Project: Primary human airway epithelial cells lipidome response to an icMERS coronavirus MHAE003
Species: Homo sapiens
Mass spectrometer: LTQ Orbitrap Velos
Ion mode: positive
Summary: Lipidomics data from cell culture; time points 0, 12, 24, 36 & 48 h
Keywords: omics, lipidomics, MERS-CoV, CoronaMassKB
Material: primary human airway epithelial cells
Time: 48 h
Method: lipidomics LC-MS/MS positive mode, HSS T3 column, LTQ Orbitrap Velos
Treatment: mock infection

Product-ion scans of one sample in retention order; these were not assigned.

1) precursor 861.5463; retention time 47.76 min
479.414:180
497.354:442
501.404:309
575.760:338
581.505:136
601.803:896
676.846:166
729.781:241
730.818:567
748.844:174
749.845:171
776.790:171
843.860:1000
844.917:169

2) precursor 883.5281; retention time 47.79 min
265.108:21
283.142:781
283.875:84
441.496:11
600.794:16
601.743:373
621.682:46
622.761:181
623.733:1000
624.706:35
641.739:80
865.979:17

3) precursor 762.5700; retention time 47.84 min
184.128:135
185.129:26
475.442:43
476.473:44
575.695:132
576.727:206
577.707:1000
578.547:26
621.826:75
626.817:32
675.598:142
704.830:64
744.056:16
744.824:48

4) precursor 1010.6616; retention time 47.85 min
435.401:45
488.697:60
506.681:283
668.915:43
684.643:41
811.794:40
824.719:42
830.854:65
848.743:173
898.080:71
951.018:40
975.060:64
992.968:1000
993.942:78

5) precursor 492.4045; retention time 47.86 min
434.721:16
435.678:23
445.843:11
447.485:1000
473.664:74
475.515:25

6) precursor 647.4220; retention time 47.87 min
479.235:61
535.297:516
591.359:1000
647.422:882

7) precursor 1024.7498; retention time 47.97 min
99.044:28
111.044:29
125.060:10
133.086:21
155.070:24
227.200:968
255.232:552
283.263:1000
309.278:18

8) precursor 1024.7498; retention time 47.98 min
243.226:36
256.253:109
481.428:41
487.591:94
515.662:72
520.838:43
531.548:123
538.740:168
543.695:119
575.708:47
587.652:130
725.746:73
862.943:47
1007.892:1000

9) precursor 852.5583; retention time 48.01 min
184.192:385
575.693:263
588.536:124
667.602:214
723.716:140
740.951:304
750.747:156
790.417:138
792.811:198
793.843:360
816.813:150
834.836:1000
835.824:269
844.340:121

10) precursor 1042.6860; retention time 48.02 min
498.549:25
520.671:12
538.732:178
556.705:1000
557.885:16
718.651:293
821.051:12
821.810:46
879.690:33
880.825:395
895.789:11
951.306:31
951.935:135
1024.931:80

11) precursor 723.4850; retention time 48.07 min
95.086:36
103.040:36
133.086:46
146.982:86
184.073:1000
185.077:141
186.077:66
309.279:154
340.321:37
450.297:60
476.315:91
540.475:503
647.431:35
664.467:209

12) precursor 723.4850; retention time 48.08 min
184.084:345
364.419:192
382.445:73
390.472:303
482.428:72
582.802:74
609.819:105
660.756:100
663.725:106
664.668:1000
665.767:115
704.756:265
705.788:475
706.683:144

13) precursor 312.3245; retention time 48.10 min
95.112:301
122.979:531
127.149:174
200.187:433
221.152:373
234.236:553
235.278:411
243.900:435
248.294:451
252.155:1000
257.277:681
259.286:307
280.182:181
281.189:227

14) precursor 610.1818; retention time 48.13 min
149.045:151
167.055:58
221.084:249
239.095:146
281.051:116
285.009:302
299.062:232
344.976:51
355.070:1000
400.985:98
415.037:102
418.994:84
497.243:28
592.604:27

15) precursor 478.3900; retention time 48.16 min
151.187:17
422.520:15
423.341:21
459.674:116
460.815:153
461.549:1000
462.215:44

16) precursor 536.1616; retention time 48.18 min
183.204:34
281.188:200
423.367:50
424.359:23
475.736:20
478.833:31
479.444:173
480.432:92
499.731:23
503.298:332
504.511:24
517.708:297
519.131:1000
519.810:67

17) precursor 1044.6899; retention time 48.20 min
538.871:98
539.899:189
540.743:147
556.836:558
557.760:978
558.826:1000
719.105:86
719.943:165
720.802:464
880.905:105
881.926:301
882.978:721
953.927:84
1027.070:120

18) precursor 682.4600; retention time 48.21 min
184.239:61
527.728:67
563.853:94
570.807:82
606.828:73
608.865:95
619.573:67
626.697:65
637.668:188
647.752:143
650.745:65
663.785:81
664.904:353
665.685:1000

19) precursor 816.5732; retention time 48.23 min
184.185:231
549.905:62
562.548:66
631.817:659
632.735:56
704.676:156
716.859:56
740.709:56
771.822:55
780.858:146
781.740:67
782.870:124
798.837:1000
799.918:131

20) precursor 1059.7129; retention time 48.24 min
613.798:216
616.675:263
627.639:251
628.834:1000
740.855:318
891.970:252
913.025:461
940.983:279
947.259:316
1001.165:237
1014.078:211
1041.922:344
1042.901:401
1044.068:274

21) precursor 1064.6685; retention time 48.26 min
902.908:1000
903.890:389

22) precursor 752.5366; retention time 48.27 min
184.069:1000
184.877:62
364.441:43
389.438:71
390.373:521
486.504:46
611.795:141
647.663:67
665.663:165
692.610:141
693.679:141
694.599:54
734.700:302
735.697:45

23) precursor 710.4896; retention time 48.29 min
184.073:29
186.077:16
311.295:29
325.274:27
479.233:31
495.265:33
497.245:168
535.297:246
551.329:21
553.307:337
591.359:675
609.369:262
647.422:1000
665.432:90

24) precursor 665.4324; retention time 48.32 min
553.492:25
591.545:123
608.902:21
609.545:366
647.612:1000
648.332:45

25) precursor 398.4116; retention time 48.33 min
97.101:61
111.117:42
300.324:54
310.343:21
312.361:127
338.376:236
340.350:21
350.376:29
354.373:211
356.388:583
368.388:215
370.404:25
380.388:1000
384.838:20

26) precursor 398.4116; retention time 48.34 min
97.125:43
128.162:63
142.111:70
175.137:45
254.161:43
299.299:178
331.345:58
340.421:43
353.404:81
355.226:80
362.060:41
363.651:208
369.400:88
381.412:1000

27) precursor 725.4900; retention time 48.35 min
184.178:121
361.303:348
362.317:136
364.348:973
365.351:445
584.744:127
627.716:144
664.493:155
665.649:1000
666.650:438
667.703:138
706.766:405
707.694:539
708.620:130

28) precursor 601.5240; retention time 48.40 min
263.328:100
321.396:50
365.433:81
480.661:53
494.685:38
498.700:60
527.685:71
545.521:152
546.628:38
564.783:1000
565.784:503
582.780:213
583.735:260
584.588:43

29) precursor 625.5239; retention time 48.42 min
185.102:70
319.387:144
337.415:1000
512.853:133
513.607:78
533.765:117
541.768:185
551.829:120
562.814:77
567.753:74
568.642:70
569.566:532
607.019:147
607.824:381

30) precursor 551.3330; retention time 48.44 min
327.078:30
383.141:290
384.144:23
439.204:1000
440.208:97
495.266:185
496.269:21

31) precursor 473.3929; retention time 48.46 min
135.080:14
149.060:15
159.081:10
174.091:20
187.112:20
193.122:15
202.123:58
203.129:10
220.133:30
426.373:27
427.376:9
454.405:40
455.410:22
473.387:1000

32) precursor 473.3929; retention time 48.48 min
123.163:63
361.342:110
417.441:1000

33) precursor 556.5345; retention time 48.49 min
95.086:44
97.101:31
109.101:52
252.268:49
254.248:31
256.263:186
264.269:393
265.253:147
272.258:40
282.279:643
300.290:635
318.300:265
520.508:196
538.519:1000

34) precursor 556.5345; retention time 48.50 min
500.573:13
511.680:12
520.711:71
521.644:13
537.966:30
538.738:1000
539.628:64

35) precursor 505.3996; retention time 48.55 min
407.673:32
415.707:52
417.713:26
429.710:35
431.685:33
433.687:61
445.773:55
448.999:37
469.687:56
473.660:105
475.660:29
477.756:26
487.665:1000
488.750:122

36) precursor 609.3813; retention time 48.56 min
109.101:361
153.040:245
184.074:457
197.069:251
201.142:248
277.183:268
296.330:1000
352.395:570
367.677:254
423.514:250
428.494:305
497.266:298
511.662:279
571.016:275

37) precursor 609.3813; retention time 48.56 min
477.709:79
497.527:90
549.767:138
551.756:193
552.547:174
553.518:512
554.506:73
563.633:79
564.735:73
573.848:85
577.675:103
590.778:501
591.699:1000
592.692:172

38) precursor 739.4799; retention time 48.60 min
184.120:1000
185.092:159
364.394:188
377.441:321
475.512:155
500.416:133
598.653:168
599.768:510
680.724:178
681.714:356
695.609:283
721.895:239
722.761:839
723.685:191

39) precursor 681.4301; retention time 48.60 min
184.073:437
185.077:194
186.078:163
457.177:100
481.213:106
495.269:89
513.240:1000
535.297:207
537.276:285
569.303:816
591.360:249
593.339:175
625.364:201
647.422:178

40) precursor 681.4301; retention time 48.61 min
184.117:39
185.159:20
186.128:17
569.475:156
591.546:34
625.539:1000
626.627:23
647.623:116

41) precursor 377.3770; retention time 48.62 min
95.086:557
97.065:374
97.101:510
107.085:334
109.101:930
111.117:400
121.101:469
123.117:1000
125.096:530
135.117:217
137.132:421
149.132:485
167.143:424
191.179:327

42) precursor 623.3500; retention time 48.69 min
117.070:17
399.101:33
455.161:319
511.222:1000
511.293:48
567.273:136
567.348:72

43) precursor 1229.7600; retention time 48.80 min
589.630:596
639.688:559
704.603:559
730.667:395
769.766:437
810.468:513
1005.551:702
1079.470:422
1090.366:918
1111.152:518
1117.204:603
1144.381:466
1200.925:1000
1212.231:506

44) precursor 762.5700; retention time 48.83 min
95.085:15
100.112:11
109.101:12
135.116:14
184.073:1000
185.077:118
186.078:42
299.297:10
575.475:13
576.501:27
577.509:124
621.534:20

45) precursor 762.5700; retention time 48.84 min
184.148:140
185.240:29
186.193:16
283.293:13
575.751:140
576.754:150
577.734:1000
578.949:19
621.663:139
663.692:36
704.828:182
730.848:20
744.705:88
745.652:29

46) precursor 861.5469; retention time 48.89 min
519.762:68
537.794:72
601.752:1000
619.864:73
667.088:56
675.603:51
676.995:57
730.772:324
749.005:57
801.943:56
803.930:76
825.972:56
843.875:317
844.851:79

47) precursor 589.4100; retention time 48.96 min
446.402:25
477.665:26
488.542:19
515.755:40
529.682:22
531.625:47
533.470:1000
534.144:50
543.698:15
544.563:94
553.805:23
570.738:53
571.710:199
572.795:20

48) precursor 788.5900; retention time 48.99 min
184.119:220
184.837:50
601.736:86
602.778:167
603.720:1000
604.380:56
728.804:16
729.873:13
730.772:214
743.857:10
753.632:12
770.046:16
770.946:55
771.887:21

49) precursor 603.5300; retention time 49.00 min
177.213:277
240.304:295
271.321:348
273.338:146
528.724:192
529.746:136
545.762:277
546.785:152
547.588:297
566.840:143
567.804:109
584.759:184
585.772:1000
586.707:117

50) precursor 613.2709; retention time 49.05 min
339.402:16
340.153:199
340.885:12
355.175:18
356.268:29
357.202:41
358.259:26
553.460:14
555.534:11
556.724:17
557.678:32
593.978:29
594.738:47
596.280:1000

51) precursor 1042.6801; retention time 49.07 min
536.984:44
537.740:66
538.768:140
556.815:53
700.903:51
718.742:87
729.769:35
861.980:43
862.953:79
880.835:112
951.845:178
991.784:37
1024.433:85
1025.072:1000

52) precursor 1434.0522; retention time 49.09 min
704.767:984
705.881:26
718.786:137
730.734:1000
731.819:33
744.810:155
789.950:12
815.966:23
828.978:15
887.861:56
913.971:58
1375.438:65
1418.101:10

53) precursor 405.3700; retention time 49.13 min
107.092:66
123.162:181
133.176:64
163.211:157
167.165:225
181.210:83
292.204:70
294.143:1000
307.357:91
370.447:79
373.455:64

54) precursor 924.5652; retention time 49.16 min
309.384:89
310.357:37
313.214:16
598.113:17
730.745:1000
731.724:24
738.875:37
739.860:32
812.978:14
866.924:20
893.998:29
905.933:48
907.173:105
907.953:16

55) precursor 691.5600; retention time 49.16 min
184.122:1000
185.098:292
186.064:107
635.584:13
672.780:76
673.768:151
674.785:13

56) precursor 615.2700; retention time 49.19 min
241.299:79
340.179:55
341.250:45
342.215:109
356.265:16
503.696:21
514.832:20
515.650:24
516.659:32
542.734:21
579.839:17
583.646:23
596.743:86
598.278:1000

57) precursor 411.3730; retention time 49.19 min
99.080:463
163.166:288
214.799:253
217.120:330
233.264:273
315.674:253
326.710:328
338.734:571
339.769:401
352.664:1000
354.676:465
356.657:275
360.935:259
378.693:691

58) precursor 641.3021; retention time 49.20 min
100.112:74
283.263:85
296.250:70
421.846:68
430.089:73
473.281:95
484.233:160
529.226:183
529.343:811
540.296:162
542.383:72
585.405:1000
587.332:77
618.195:73

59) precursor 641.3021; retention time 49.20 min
529.708:83
538.793:44
539.719:38
541.661:88
542.645:133
567.786:47
583.768:83
584.766:154
585.618:1000
595.539:81
596.666:344
622.756:259
623.727:415
624.702:89

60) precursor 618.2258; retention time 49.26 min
95.086:83
106.913:61
109.101:89
206.766:62
220.067:55
223.839:54
245.951:65
373.180:59
421.397:96
435.399:67
485.321:55
506.410:74
529.488:70
618.227:1000

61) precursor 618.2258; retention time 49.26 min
421.666:143
483.727:77
505.676:141
506.608:297
515.750:81
557.736:112
558.675:85
561.728:158
562.640:127
571.779:136
585.777:147
599.764:1000
600.725:683
601.636:167

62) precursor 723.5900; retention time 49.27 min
125.000:15
184.073:1000
185.077:256
186.077:110
540.474:38
664.464:41

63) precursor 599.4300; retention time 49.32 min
95.085:84
267.268:1000
268.271:257
296.333:107
299.318:79
313.299:79
355.376:94
398.359:80
477.350:102
482.454:103
543.357:228
580.560:156
581.574:112
599.422:290

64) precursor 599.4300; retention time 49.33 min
268.335:133
468.654:56
477.520:74
482.695:180
496.826:61
524.670:81
538.802:49
541.572:121
542.621:258
543.634:491
552.845:59
564.841:62
580.797:1000
581.787:729

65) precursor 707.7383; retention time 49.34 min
184.142:1000
185.133:168
186.154:161
567.807:113
624.754:78
650.872:84
651.646:126
652.610:373
663.747:330
665.566:70
673.738:78
690.027:170
690.776:922
691.872:100

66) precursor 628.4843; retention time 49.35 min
189.232:110
290.301:90
327.350:160
341.411:98
345.356:519
346.381:280
541.558:515
568.635:107
572.655:181
593.764:90
598.862:109
609.862:166
610.753:1000
611.755:131

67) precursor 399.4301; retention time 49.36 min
105.034:80
199.073:189
258.108:74
277.086:60
355.378:207
370.405:702
371.408:1000
380.387:284
381.392:418

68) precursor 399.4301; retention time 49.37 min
109.008:36
127.156:42
129.094:25
145.146:25
199.189:75
205.182:24
270.736:43
299.283:1000
324.679:38
342.808:27
353.741:89
356.400:36
369.720:99
380.668:882

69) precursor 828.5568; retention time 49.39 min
184.168:300
476.455:215
490.397:120
559.806:146
574.652:224
716.930:134
743.882:396
754.571:121
768.718:567
770.767:143
792.904:121
794.854:156
810.916:1000
814.801:101

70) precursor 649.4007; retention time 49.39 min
369.088:40
425.151:304
439.203:10
481.213:884
495.265:16
537.276:1000
592.361:11
593.338:96

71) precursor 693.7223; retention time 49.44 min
125.000:17
146.982:77
184.073:1000
185.077:134
186.077:26
236.126:12
340.357:195
354.373:735
547.471:26
569.449:20

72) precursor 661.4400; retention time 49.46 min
399.173:34
493.251:134
549.313:552
605.376:1000
661.439:872

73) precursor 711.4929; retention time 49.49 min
340.421:131
570.676:59
598.785:64
599.625:75
647.633:98
648.705:111
652.667:1000
653.636:77
654.782:81
655.571:198
665.761:106
666.676:67
692.774:146
694.288:800

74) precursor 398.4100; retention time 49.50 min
97.101:40
99.081:13
111.117:17
298.312:11
300.325:19
352.392:51
354.373:58
368.388:34
370.404:1000
380.388:358

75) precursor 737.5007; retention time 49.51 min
184.151:769
503.597:167
597.599:130
653.733:317
661.793:245
662.692:1000
678.942:175
679.715:638
680.609:232
681.834:139
682.722:193
693.745:128
719.898:245
720.849:603

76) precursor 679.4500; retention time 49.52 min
184.073:1000
185.077:165
186.078:19
340.357:391
341.361:13
567.322:31
623.387:20

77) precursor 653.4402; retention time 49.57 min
215.158:38
223.231:21
245.182:54
263.209:43
265.234:66
393.461:65
411.478:72
529.536:474
531.559:292
547.541:699
597.618:78
634.924:101
635.684:1000
636.603:38

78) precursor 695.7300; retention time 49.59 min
184.073:1000
185.077:296
186.078:282
187.079:47
355.375:91
365.931:37
375.317:43
412.758:38
538.277:120
544.699:39
594.342:155
615.617:37
639.386:40
650.397:54

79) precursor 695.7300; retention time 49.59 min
184.186:182
185.160:108
186.190:80
357.392:93
571.773:113
621.745:96
637.748:104
639.578:317
649.765:97
650.658:1000
661.008:79
677.094:87
677.870:313
678.905:167

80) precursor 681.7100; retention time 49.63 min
343.328:399
569.604:228
579.798:135
607.829:144
618.861:168
621.760:189
623.813:239
625.728:996
635.801:157
636.786:209
649.804:710
662.843:133
663.743:1000
664.600:198

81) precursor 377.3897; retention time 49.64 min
97.121:254
99.130:185
107.102:143
123.128:856
135.169:164
139.144:456
163.166:554
165.171:170
179.183:199
181.217:278
191.229:1000
205.222:370
293.361:150
361.204:127

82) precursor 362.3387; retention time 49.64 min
124.124:190
137.070:100
177.218:120
236.258:122
237.095:120
261.278:110
284.918:107
299.367:101
300.371:415
302.350:417
318.249:229
327.338:430
345.080:1000
353.428:103

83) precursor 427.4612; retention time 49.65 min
129.123:77
177.221:21
185.205:620
189.145:38
203.249:201
287.253:112
297.226:223
298.111:40
315.326:1000
351.418:54
359.419:23
396.674:24
411.296:45
412.244:19

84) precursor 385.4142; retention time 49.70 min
132.900:46
212.237:395
213.241:627
214.246:66
270.315:232
300.032:48
300.326:134
334.359:43
338.341:1000
350.343:108
356.382:79
358.348:85
367.414:117
368.355:177

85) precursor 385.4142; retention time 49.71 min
171.048:31
176.197:34
201.228:33
260.295:33
302.305:29
306.313:22
317.705:23
323.207:55
329.291:47
330.363:124
342.348:89
351.402:72
354.295:51
368.352:1000

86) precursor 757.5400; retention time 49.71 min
121.103:15
125.000:16
138.127:19
155.010:67
178.139:17
184.073:1000
185.077:196
186.077:100
207.997:14
265.253:25
316.254:13
339.289:87
461.419:15
645.056:13

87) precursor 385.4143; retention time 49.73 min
117.968:177
211.124:151
212.237:1000
213.241:576
216.232:214
259.935:177
260.962:158
324.867:167
340.358:378
346.778:173
355.378:577

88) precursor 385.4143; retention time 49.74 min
201.214:200
216.146:181
218.020:75
247.306:112
265.286:45
293.339:93
327.847:125
329.378:244
341.093:1000
343.404:58
351.411:92
354.734:107
356.721:81
357.661:52

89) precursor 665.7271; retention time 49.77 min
524.683:89
553.587:45
591.674:42
593.708:41
605.809:45
607.720:125
608.630:77
609.563:400
619.637:37
620.668:53
630.740:61
633.686:38
647.653:1000
648.735:214

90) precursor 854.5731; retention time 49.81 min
669.804:254
684.824:137
737.115:125
769.781:113
794.323:208
796.974:137
800.409:176
805.365:120
807.901:107
820.128:103
822.845:144
830.720:119
836.974:1000
837.891:292

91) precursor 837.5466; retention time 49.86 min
184.223:111
463.720:151
555.590:104
577.854:167
581.581:107
628.869:249
652.684:430
736.929:139
739.830:142
752.788:1000
777.857:98
778.980:154
819.846:609
820.726:112
